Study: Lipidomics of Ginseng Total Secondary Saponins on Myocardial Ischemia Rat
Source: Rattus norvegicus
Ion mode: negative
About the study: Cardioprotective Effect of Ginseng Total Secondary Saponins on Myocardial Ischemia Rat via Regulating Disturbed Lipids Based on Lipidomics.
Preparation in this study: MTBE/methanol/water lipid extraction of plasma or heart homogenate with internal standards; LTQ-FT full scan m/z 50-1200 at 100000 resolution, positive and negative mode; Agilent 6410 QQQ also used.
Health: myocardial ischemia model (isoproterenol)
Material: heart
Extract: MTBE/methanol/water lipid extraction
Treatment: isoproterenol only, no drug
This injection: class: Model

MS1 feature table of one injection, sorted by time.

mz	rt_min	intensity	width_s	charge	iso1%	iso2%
1052.654	8.05	3.9e3	4	-	-	-
598.289	8.05	3.5e3	7	-	-	-
541.350	8.05	2.7e3	9	-	-	-
539.914	8.07	1.4e3	4	-	-	-
1129.666	8.08	1.2e4	4	1	47	-
1089.615	8.08	8.5e3	11	-	-	-
526.286	8.08	6.4e3	8	-	-	-
992.599	8.08	3.4e3	6	-	-	-
1053.594	8.10	9.3e3	5	1	63	-
1015.598	8.10	6.7e3	5	1	51	-
556.317	8.10	5.3e3	5	-	-	-
662.268	8.10	5.3e3	5	-	-	-
1029.598	8.10	2.5e3	4	-	-	-
497.267	8.12	8.8e3	4	-	-	-
1001.560	8.12	7.2e3	5	-	-	-
1115.629	8.12	4.9e3	4	-	-	-
585.303	8.12	3.7e3	5	-	-	-
1018.618	8.12	2.4e3	11	-	-	-
570.299	8.12	2.0e3	5	-	-	-
588.252	8.14	1.1e4	7	1	21	-
927.546	8.14	7.9e3	5	-	-	-
1155.682	8.14	5.7e3	7	1	48	-
610.353	8.14	4.1e3	8	-	-	-
651.323	8.14	3.1e3	7	-	-	-
1024.646	8.14	2.0e3	3	-	-	-
583.336	8.16	1.2e4	9	-	-	-
828.554	8.16	8.5e3	24	-	-	-
640.361	8.16	5.3e3	7	-	-	-
624.304	8.16	2.8e3	7	-	-	-
827.562	8.17	1.1e4	38	1	22	-
715.470	8.17	7.9e3	28	-	-	-
1030.637	8.17	5.4e3	4	-	-	-
770.308	8.17	4.0e3	10	-	-	-
962.573	8.17	2.9e3	5	-	-	-
656.240	8.17	2.7e3	9	-	-	-
696.304	8.17	2.6e3	8	-	-	-
587.238	8.17	2.0e3	22	-	-	-
931.580	8.19	8.3e3	7	1	67	-
577.275	8.19	4.9e3	7	1	33	-
583.325	8.19	1.9e3	11	-	-	-
939.642	8.21	4.8e3	23	-	-	-
714.477	8.23	8.2e3	46	-	-	-
614.268	8.23	7.5e3	7	-	-	-
966.662	8.23	7.4e3	34	-	-	-
682.256	8.23	4.4e3	4	-	-	-
904.574	8.23	4.0e3	23	-	-	-
1027.579	8.23	3.1e3	4	-	-	-
1053.596	8.23	3.0e3	5	-	-	-
479.290	8.23	2.7e3	4	-	-	-
968.667	8.23	1.0e3	8	-	-	-
918.494	8.25	2.1e3	9	-	-	-
875.598	8.25	1.6e3	10	-	-	-
924.535	8.27	6.2e3	5	1	60	-
869.493	8.28	1.1e4	4	-	-	-
1101.757	8.28	7.0e3	7	1	74	-
559.226	8.28	5.1e3	8	-	-	-
627.213	8.28	4.9e3	5	-	-	-
876.537	8.28	3.1e3	5	-	-	-
1012.587	8.30	1.2e4	5	1	45	-
423.246	8.30	8.8e3	5	-	-	-
1137.711	8.30	4.1e3	5	-	-	-
752.336	8.30	2.7e3	4	-	-	-
510.284	8.30	2.1e3	10	-	-	-
1068.633	8.30	1.5e3	8	-	-	-
478.302	8.30	1.0e3	7	-	-	-
506.325	8.32	8.9e3	8	1	27	-
716.474	8.32	3.5e3	29	-	-	-
651.323	8.32	1.9e3	5	-	-	-
703.324	8.34	4.6e3	7	-	-	-
566.362	8.34	4.4e3	7	-	-	-
584.338	8.34	2.1e3	7	-	-	-
650.307	8.34	1.8e3	7	-	-	-
567.317	8.34	1.1e3	4	-	-	-
974.550	8.36	5.3e3	4	-	-	-
572.315	8.38	6.9e3	5	-	-	-
1117.644	8.38	6.7e3	5	1	71	-
1100.677	8.38	2.2e3	8	-	-	-
594.281	8.38	1.8e3	4	-	-	-
1009.662	8.39	9.6e3	4	1	57	-
552.309	8.39	7.3e3	7	-	-	-
613.286	8.39	4.7e3	5	-	-	-
1097.580	8.39	3.4e3	7	-	-	-
586.267	8.39	3.1e3	7	-	-	-
868.516	8.41	7.4e3	4	1	43	-
594.338	8.41	6.2e3	5	-	-	-
502.293	8.41	3.9e3	4	-	-	-
529.326	8.41	1.5e3	12	-	-	-
497.267	8.43	6.4e3	5	-	-	-
1130.788	8.43	5.9e3	7	1	63	-
818.500	8.43	5.1e3	5	-	-	-
959.647	8.43	4.5e3	4	1	54	-
980.585	8.43	3.7e3	11	-	-	-
541.289	8.43	2.9e3	5	-	-	-
1017.705	8.45	1.1e4	8	1	68	-
614.268	8.45	1.1e4	8	1	30	-
682.255	8.45	4.1e3	9	-	-	-
685.353	8.47	2.5e3	7	-	-	-
967.617	8.50	4.8e3	5	-	-	-
438.299	8.50	4.2e3	5	-	-	-
541.333	8.50	1.2e3	5	-	-	-
